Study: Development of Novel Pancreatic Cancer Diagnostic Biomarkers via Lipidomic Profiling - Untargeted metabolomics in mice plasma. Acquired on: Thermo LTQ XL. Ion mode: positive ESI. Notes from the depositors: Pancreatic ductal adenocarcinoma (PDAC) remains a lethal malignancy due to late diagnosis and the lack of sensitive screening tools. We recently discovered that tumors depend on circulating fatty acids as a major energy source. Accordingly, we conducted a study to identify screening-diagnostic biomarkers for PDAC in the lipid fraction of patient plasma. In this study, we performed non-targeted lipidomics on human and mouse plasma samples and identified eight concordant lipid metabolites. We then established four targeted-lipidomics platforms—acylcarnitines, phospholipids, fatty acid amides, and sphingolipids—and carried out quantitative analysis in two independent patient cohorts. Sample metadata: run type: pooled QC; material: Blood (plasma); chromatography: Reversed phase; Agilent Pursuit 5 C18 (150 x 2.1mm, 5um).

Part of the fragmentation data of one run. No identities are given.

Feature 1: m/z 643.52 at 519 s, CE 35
286.29 77
298.32 21
299.26 22
303.34 24
337.41 25
339.34 34
341.37 20
359.29 87
361.44 47
373.32 30
387.39 42
388.47 30
401.37 100
402.36 99
403.43 34
429.43 23
430.43 32
624.76 48

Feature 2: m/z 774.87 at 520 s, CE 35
520.77 8
521.99 11
522.74 100
523.74 38
650.79 4

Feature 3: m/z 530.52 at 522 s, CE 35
258.25 13
259.25 26
264.21 16
270.30 53
271.32 50
272.43 42
273.32 16
286.36 100
287.33 39
303.03 19
307.32 20
461.39 12
471.31 12
485.40 12
487.70 16
511.43 22
512.65 44
513.50 18

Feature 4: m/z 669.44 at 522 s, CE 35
286.39 52
298.27 14
365.41 15
383.23 18
386.35 32
387.44 28
388.39 13
389.32 14
401.32 52
402.54 16
403.42 34
415.45 19
429.50 50
611.65 18
637.76 17
649.71 100
650.74 63
651.73 26

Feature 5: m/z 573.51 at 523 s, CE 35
286.27 29
438.62 100
439.59 27
480.53 66
481.57 18

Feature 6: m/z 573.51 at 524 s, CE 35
286.27 20
438.63 100
439.60 26
480.57 66
481.55 16

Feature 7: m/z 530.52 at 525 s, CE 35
258.21 21
259.29 17
264.34 26
270.27 69
271.37 89
272.36 44
273.26 19
279.26 19
286.37 100
287.31 40
303.21 19
307.30 37
373.39 20
471.51 38
497.50 18
499.55 20
511.50 32
512.57 54

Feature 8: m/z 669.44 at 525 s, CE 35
270.46 17
286.30 79
298.27 18
359.24 61
361.44 22
383.31 20
386.44 35
387.33 58
401.39 79
402.52 22
403.40 35
415.54 40
429.47 55
430.51 18
609.43 29
649.76 100
650.71 54
651.58 21

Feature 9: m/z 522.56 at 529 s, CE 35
237.24 7
242.23 33
256.20 64
257.27 6
270.27 100
271.35 16
282.35 9
283.38 6
284.34 54
285.29 8
286.35 8
465.31 6
489.47 9
491.43 7
495.66 14
503.66 42
504.61 21
505.70 8

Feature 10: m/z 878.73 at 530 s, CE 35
573.60 5
575.53 26
576.65 9
595.57 25
596.52 8
597.58 100
598.63 37
599.60 17
601.68 6
621.55 59
622.63 25
623.69 29
624.64 9
809.08 9
809.81 56
810.70 73
811.70 6

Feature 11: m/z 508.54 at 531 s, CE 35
256.23 100
257.35 15
266.37 4
270.27 6
284.31 93
285.30 19
298.32 4
312.33 6
326.48 6
340.43 11
354.43 7
490.67 5

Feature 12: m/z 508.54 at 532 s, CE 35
256.24 100
257.27 15
266.39 4
270.40 6
284.32 99
285.32 14
298.34 6
312.28 7
326.38 7
340.41 12
354.45 6
490.62 7

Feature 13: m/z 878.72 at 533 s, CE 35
574.94 4
575.60 28
576.61 9
595.56 16
596.82 11
597.59 100
598.64 40
599.66 17
601.62 7
621.63 77
622.62 27
623.61 24
624.68 7
808.99 9
809.80 44
810.69 60

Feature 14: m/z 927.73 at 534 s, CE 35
335.23 23
615.59 28
616.68 9
623.63 5
629.64 82
630.67 26
645.58 6
647.61 4
671.59 100
672.61 35

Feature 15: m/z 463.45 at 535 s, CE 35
295.28 6
351.38 26
352.39 5
407.47 100
408.50 25
430.43 12

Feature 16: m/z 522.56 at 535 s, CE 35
242.24 16
252.30 9
253.27 4
256.32 41
270.27 100
271.31 14
284.34 60
285.30 8
298.39 9
461.33 6
465.37 8
489.58 9
490.69 4
491.56 8
495.62 11
503.62 64
504.65 31
505.68 11

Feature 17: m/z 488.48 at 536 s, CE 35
179.04 100
179.97 11
205.06 26
258.48 8
286.36 31
287.27 9
327.35 25
401.36 12
429.49 50
430.58 13
431.60 8
443.29 11
445.44 16
447.49 8
455.73 11
469.71 13
470.69 43
471.39 46

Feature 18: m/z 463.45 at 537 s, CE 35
295.31 6
351.42 26
352.47 5
407.46 100
408.49 28

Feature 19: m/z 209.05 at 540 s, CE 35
116.80 100
134.82 7
148.80 21
166.87 11
190.93 9

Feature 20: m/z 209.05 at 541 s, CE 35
116.82 100
134.84 8
148.79 23
166.42 6
167.06 9
190.95 7
195.05 4

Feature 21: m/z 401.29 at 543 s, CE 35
238.20 15
298.28 100
299.30 16
311.34 36
312.38 8
341.40 4

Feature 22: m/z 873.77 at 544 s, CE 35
573.61 7
575.61 85
576.63 26
577.65 6
599.60 72
600.65 25
601.63 6
812.62 4
813.69 18
814.74 7
837.80 10
838.93 5
855.82 100
856.86 46

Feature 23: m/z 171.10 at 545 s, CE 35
71.89 11
82.87 12
89.01 44
96.99 11
110.90 11
125.00 28
128.96 13
130.08 9
134.84 11
137.93 6
138.98 34
142.04 6
142.96 10
150.94 6
152.09 15
153.01 100
155.83 9
171.08 8

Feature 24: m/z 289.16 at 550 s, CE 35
87.91 5
101.85 5
105.98 22
186.89 5
225.05 4
229.17 8
231.11 30
245.27 5
257.12 16
258.22 4
268.36 7
270.26 100
271.18 35

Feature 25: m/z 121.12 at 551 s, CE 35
60.75 100
78.26 4
78.88 40
102.91 79

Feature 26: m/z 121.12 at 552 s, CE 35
60.78 100
78.77 50
93.01 4
102.92 88

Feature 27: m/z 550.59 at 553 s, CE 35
228.23 10
256.24 100
257.26 7
284.32 22
531.49 4

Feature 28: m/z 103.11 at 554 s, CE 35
59.03 27
59.88 100
60.84 75
70.90 6
72.16 5
84.94 9

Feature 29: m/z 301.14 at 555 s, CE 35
170.95 11
238.17 5
240.95 6
245.08 100
246.06 6
282.30 9
283.25 20

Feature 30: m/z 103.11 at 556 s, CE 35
58.73 33
59.84 100
60.84 53
73.91 4
74.86 6
75.95 4
103.02 20
